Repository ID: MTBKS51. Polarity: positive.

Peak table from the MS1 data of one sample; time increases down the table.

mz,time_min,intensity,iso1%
491.421,15.84,7.7e1,-
433.340,15.84,6.2e1,-
439.385,15.84,6.0e1,-
686.523,15.84,5.5e1,-
354.288,15.84,5.4e1,-
660.474,15.84,5.3e1,-
442.420,15.84,4.1e1,-
715.193,15.84,3.2e1,-
249.186,15.84,3.1e1,-
630.579,15.85,9.0e1,-
616.459,15.85,7.6e1,-
533.373,15.85,6.6e1,-
672.504,15.85,5.9e1,-
712.641,15.85,5.6e1,-
609.611,15.85,4.6e1,-
886.544,15.85,4.2e1,-
434.363,15.85,4.2e1,-
678.246,15.85,4.0e1,-
453.778,15.85,3.8e1,-
485.479,15.85,3.2e1,-
466.418,15.86,1.2e2,-
529.413,15.86,1.1e2,-
612.518,15.86,9.9e1,-
485.374,15.86,9.7e1,-
557.461,15.86,7.8e1,-
660.625,15.86,7.3e1,-
436.369,15.86,7.1e1,-
391.290,15.86,6.9e1,-
371.283,15.86,4.8e1,-
528.549,15.86,3.7e1,-
521.467,15.86,1.1e2,-
424.356,15.86,1.1e2,-
561.501,15.86,1.0e2,-
567.555,15.86,8.9e1,-
545.465,15.86,8.3e1,-
453.395,15.86,7.3e1,-
473.356,15.86,6.5e1,-
422.368,15.86,6.5e1,-
471.363,15.86,5.8e1,-
583.587,15.86,4.7e1,-
215.126,15.86,3.0e1,-
549.499,15.87,1.2e2,-
466.427,15.87,9.7e1,-
525.514,15.87,9.3e1,-
527.424,15.87,8.3e1,-
499.388,15.87,7.8e1,-
619.583,15.87,7.6e1,-
397.331,15.87,5.1e1,-
486.391,15.87,4.7e1,-
251.182,15.87,2.9e1,-
490.426,15.88,8.4e1,-
447.359,15.88,8.2e1,-
513.411,15.88,8.1e1,-
643.544,15.88,7.3e1,-
501.391,15.88,6.2e1,-
672.628,15.88,6.2e1,-
619.442,15.88,6.1e1,-
647.615,15.88,4.7e1,-
680.584,15.88,4.7e1,-
470.361,15.88,3.1e1,-
438.375,15.89,1.1e2,-
622.612,15.89,1.1e2,-
498.391,15.89,1.1e2,-
596.591,15.89,1.0e2,-
640.588,15.89,7.7e1,-
459.350,15.89,7.6e1,-
885.529,15.89,6.9e1,-
501.400,15.89,6.8e1,-
698.597,15.89,6.7e1,-
439.380,15.89,6.1e1,-
649.630,15.89,5.8e1,-
652.661,15.89,5.5e1,-
499.498,15.89,5.3e1,-
407.336,15.89,5.2e1,-
367.308,15.89,5.0e1,-
702.690,15.89,3.2e1,-
681.574,15.89,3.0e1,-
774.557,15.89,3.0e1,-
642.544,15.90,1.0e2,-
512.409,15.90,9.4e1,-
441.349,15.90,9.4e1,-
621.595,15.90,7.9e1,-
533.379,15.90,7.3e1,-
399.310,15.90,7.1e1,-
433.347,15.90,6.6e1,-
635.614,15.90,6.2e1,-
429.313,15.90,5.3e1,-
422.373,15.90,4.5e1,-
431.330,15.90,4.0e1,-
368.306,15.90,3.9e1,-
630.574,15.91,9.7e1,-
465.401,15.91,9.2e1,-
493.440,15.91,8.9e1,-
610.607,15.91,7.8e1,-
607.579,15.91,7.7e1,-
450.391,15.91,7.2e1,-
408.358,15.91,6.2e1,-
655.547,15.91,5.0e1,-
458.364,15.91,4.3e1,-
597.612,15.91,3.8e1,-
486.492,15.91,3.2e1,-
618.581,15.91,1.2e2,-
636.624,15.91,9.9e1,-
518.454,15.91,9.9e1,-
553.541,15.91,9.6e1,-
421.343,15.91,7.5e1,-
476.403,15.91,7.3e1,-
415.294,15.91,6.1e1,-
500.400,15.91,5.8e1,-
394.339,15.91,5.1e1,-
336.289,15.91,4.9e1,-
353.293,15.91,4.7e1,-
380.207,15.91,3.9e1,-
664.458,15.91,3.9e1,-
677.651,15.91,3.8e1,-
322.293,15.91,3.8e1,-
707.461,15.91,3.4e1,-
730.549,15.91,3.3e1,-
357.261,15.92,1.1e2,-
539.520,15.92,1.0e2,-
502.412,15.92,7.7e1,-
1118.378,15.92,3.8e1,-
568.557,15.93,1.2e2,-
555.556,15.93,7.0e1,-
595.583,15.93,6.5e1,-
489.410,15.93,6.4e1,-
663.648,15.93,5.2e1,-
397.337,15.93,5.1e1,-
513.508,15.93,4.7e1,-
368.296,15.93,4.4e1,-
341.283,15.93,3.5e1,-
338.341,15.94,7.2e1,-
352.310,15.94,4.8e1,-
512.400,15.95,1.1e2,-
593.558,15.95,1.1e2,-
584.481,15.95,8.9e1,-
559.483,15.95,8.7e1,-
557.451,15.95,8.7e1,-
436.373,15.95,7.8e1,-
629.529,15.95,7.7e1,-
425.367,15.95,6.8e1,-
371.277,15.95,5.9e1,-
353.285,15.95,5.6e1,-
663.455,15.95,5.1e1,-
426.390,15.95,4.0e1,-
384.340,15.95,3.8e1,-
791.567,15.95,3.6e1,-
533.479,15.96,9.9e1,-
436.377,15.96,7.0e1,-
486.399,15.96,5.7e1,-
568.455,15.96,5.3e1,-
500.390,15.96,4.9e1,-
760.555,15.96,4.6e1,-
701.614,15.96,4.6e1,-
525.412,15.96,4.3e1,-
102.090,15.96,4.2e1,-
634.607,15.97,1.2e2,-
577.533,15.97,1.2e2,-
636.619,15.97,1.1e2,-
424.364,15.97,1.1e2,-
558.480,15.97,9.4e1,-
581.565,15.97,8.8e1,-
521.479,15.97,8.8e1,-
422.361,15.97,6.1e1,-
367.315,15.97,4.8e1,-
678.237,15.97,4.3e1,-
528.547,15.97,4.2e1,-
245.885,15.97,4.1e1,-
518.461,15.97,1.1e2,-
423.347,15.97,1.1e2,-
603.539,15.97,9.1e1,-
517.428,15.97,8.6e1,-
533.466,15.97,8.4e1,-
437.362,15.97,8.3e1,-
451.385,15.97,8.0e1,-
644.600,15.97,7.4e1,-
377.298,15.97,6.0e1,-
647.609,15.97,5.9e1,-
474.382,15.97,5.5e1,-
527.525,15.97,5.2e1,-
679.662,15.97,4.5e1,-
677.667,15.97,4.4e1,-
751.503,15.97,4.2e1,-
195.123,15.97,3.7e1,-
686.174,15.97,3.6e1,-
525.503,15.98,1.1e2,-
491.417,15.98,8.5e1,-
477.405,15.98,8.4e1,-
380.324,15.98,7.9e1,-
475.388,15.98,7.9e1,-
674.631,15.98,6.7e1,-
462.393,15.98,5.5e1,-
682.604,15.98,5.5e1,-
353.290,15.98,4.9e1,-
686.644,15.98,4.3e1,-
605.560,15.99,1.1e2,-
487.377,15.99,9.9e1,-
476.414,15.99,6.8e1,-
515.415,15.99,6.6e1,-
448.372,15.99,5.9e1,-
790.567,15.99,5.4e1,-
661.625,15.99,5.2e1,-
674.645,15.99,5.2e1,-
457.346,15.99,5.0e1,-
744.572,15.99,4.3e1,-
625.523,15.99,4.3e1,-
368.302,15.99,3.7e1,-
453.784,15.99,2.8e1,-
553.533,16.00,1.1e2,-
650.635,16.00,1.0e2,-
544.471,16.00,9.4e1,-
490.417,16.00,8.7e1,-
527.417,16.00,8.1e1,-
503.415,16.00,8.0e1,-
502.421,16.00,6.3e1,-
433.341,16.00,6.3e1,-
649.619,16.00,6.0e1,-
217.106,16.00,5.1e1,-
646.607,16.01,1.1e2,-
561.503,16.01,1.0e2,-
579.556,16.01,1.0e2,-
616.460,16.01,8.1e1,-
569.563,16.01,6.4e1,-
429.308,16.01,6.3e1,-
352.305,16.01,4.9e1,-
610.173,16.01,3.8e1,-
375.261,16.01,2.9e1,-
523.489,16.02,1.2e2,-
423.353,16.02,1.0e2,-
607.574,16.02,9.3e1,-
455.385,16.02,9.1e1,-
518.448,16.02,9.1e1,-
643.548,16.02,8.4e1,-
489.333,16.02,7.9e1,-
483.456,16.02,7.6e1,-
443.335,16.02,7.6e1,-
411.350,16.02,6.4e1,-
703.545,16.02,6.4e1,-
336.293,16.02,5.2e1,-
696.635,16.02,4.9e1,-
392.304,16.02,4.8e1,-
688.495,16.02,4.2e1,-
472.382,16.02,3.9e1,-
102.075,16.02,3.8e1,-
449.373,16.02,8.8e1,-
660.629,16.02,6.8e1,-
486.386,16.02,6.1e1,-
460.370,16.02,5.3e1,-
644.482,16.02,5.3e1,-
335.277,16.03,1.1e2,-
441.361,16.03,1.0e2,-
624.622,16.03,9.9e1,-
547.482,16.03,9.7e1,-
507.460,16.03,9.4e1,-
505.441,16.03,8.8e1,-
600.459,16.03,8.2e1,-
481.432,16.03,8.0e1,-
629.541,16.03,7.3e1,-
243.886,16.03,7.2e1,-
371.285,16.03,6.0e1,-
354.289,16.03,5.6e1,-
627.539,16.03,5.5e1,-
637.631,16.03,4.5e1,-
472.371,16.03,4.2e1,-
389.284,16.03,3.8e1,-
412.370,16.03,3.7e1,-
381.326,16.03,3.5e1,-
563.520,16.04,1.1e2,-
366.315,16.04,9.5e1,-
477.402,16.04,8.1e1,-
603.554,16.04,7.6e1,-
688.656,16.04,6.7e1,-
273.165,16.04,6.6e1,-
617.465,16.04,6.2e1,-
431.332,16.04,4.4e1,-
327.251,16.04,3.1e1,-
587.494,16.05,1.0e2,-
511.491,16.05,9.7e1,-
452.395,16.05,9.4e1,-
589.535,16.05,9.2e1,-
519.453,16.05,8.7e1,-
495.459,16.05,8.3e1,-
681.428,16.05,5.4e1,-
660.469,16.05,5.0e1,-
142.995,16.05,3.9e1,-
413.274,16.05,3.8e1,-
920.672,16.05,3.7e1,-
322.294,16.05,3.7e1,-
286.908,16.05,3.0e1,-
684.186,16.05,2.9e1,-
632.597,16.06,1.1e2,-
593.571,16.06,9.6e1,-
595.567,16.06,9.4e1,-
644.590,16.06,8.5e1,-
435.363,16.06,7.8e1,-
421.346,16.06,7.0e1,-
698.609,16.06,7.0e1,-
626.534,16.06,6.9e1,-
540.430,16.06,6.9e1,-
680.577,16.06,3.9e1,-
513.516,16.06,3.3e1,-
575.510,16.07,1.0e2,-
443.330,16.07,8.6e1,-
629.558,16.07,7.2e1,-
421.338,16.07,6.9e1,-
488.395,16.07,6.4e1,-
407.325,16.07,4.6e1,-
625.633,16.07,4.0e1,-
658.500,16.08,1.2e2,-
480.438,16.08,1.0e2,-
426.386,16.08,8.9e1,-
475.393,16.08,8.7e1,-
464.407,16.08,8.7e1,-
422.361,16.08,6.6e1,-
678.667,16.08,6.2e1,-
365.285,16.08,6.0e1,-
623.504,16.08,5.9e1,-
555.561,16.08,5.2e1,-
639.649,16.08,3.5e1,-
383.314,16.08,3.4e1,-
335.278,16.08,1.2e2,-
558.489,16.08,8.8e1,-
429.311,16.08,6.7e1,-
668.576,16.08,4.9e1,-
659.616,16.08,4.1e1,-
526.531,16.09,8.8e1,-
621.422,16.09,4.3e1,-
556.577,16.09,4.0e1,-
358.270,16.09,3.4e1,-
535.488,16.10,1.2e2,-
591.550,16.10,1.1e2,-
466.412,16.10,1.1e2,-
473.356,16.10,8.8e1,-
617.556,16.10,7.8e1,-
450.391,16.10,7.1e1,-
415.294,16.10,6.3e1,-
408.358,16.10,5.9e1,-
336.296,16.10,5.6e1,-
525.409,16.10,4.9e1,-
582.463,16.10,4.9e1,-
393.316,16.10,4.9e1,-
565.432,16.10,4.2e1,-
381.320,16.10,3.7e1,-
424.360,16.11,1.1e2,-
632.588,16.11,1.1e2,-
648.622,16.11,1.0e2,-
527.426,16.11,9.3e1,-
479.422,16.11,9.1e1,-
555.554,16.11,7.1e1,-
746.555,16.11,6.9e1,-
470.464,16.11,6.3e1,-
672.630,16.11,5.3e1,-
486.394,16.11,4.7e1,-
678.242,16.11,4.5e1,-
391.289,16.12,8.9e1,-
676.660,16.12,7.4e1,-
497.465,16.12,7.1e1,-
433.346,16.12,6.9e1,-
313.236,16.12,6.5e1,-
703.535,16.12,5.7e1,-
527.531,16.12,4.8e1,-
145.955,16.12,3.6e1,-
695.568,16.12,3.2e1,-
616.572,16.13,9.9e1,-
558.478,16.13,9.3e1,-
423.351,16.13,9.2e1,-
646.606,16.13,8.9e1,-
459.344,16.13,8.8e1,-
644.599,16.13,7.9e1,-
515.417,16.13,6.8e1,-
476.407,16.13,6.1e1,-
456.440,16.13,4.5e1,-
702.676,16.13,4.0e1,-
413.370,16.13,3.7e1,-
571.465,16.13,1.1e2,-
449.377,16.13,8.4e1,-
533.367,16.13,6.8e1,-
363.276,16.13,6.5e1,-
663.466,16.13,5.5e1,-
282.280,16.13,4.1e1,-
602.408,16.13,3.9e1,-
760.558,16.13,3.5e1,-
420.346,16.13,3.2e1,-
487.369,16.14,1.1e2,-
605.554,16.14,1.1e2,-
613.509,16.14,9.7e1,-
399.302,16.14,7.9e1,-
505.431,16.14,7.7e1,-
626.542,16.14,7.6e1,-
394.338,16.14,7.1e1,-
574.413,16.14,6.5e1,-
397.337,16.14,5.9e1,-
707.482,16.14,5.2e1,-
704.681,16.14,5.2e1,-
417.315,16.14,3.5e1,-
718.698,16.14,3.2e1,-
715.171,16.14,2.8e1,-
493.435,16.15,8.6e1,-
435.356,16.15,8.1e1,-
461.372,16.15,7.7e1,-
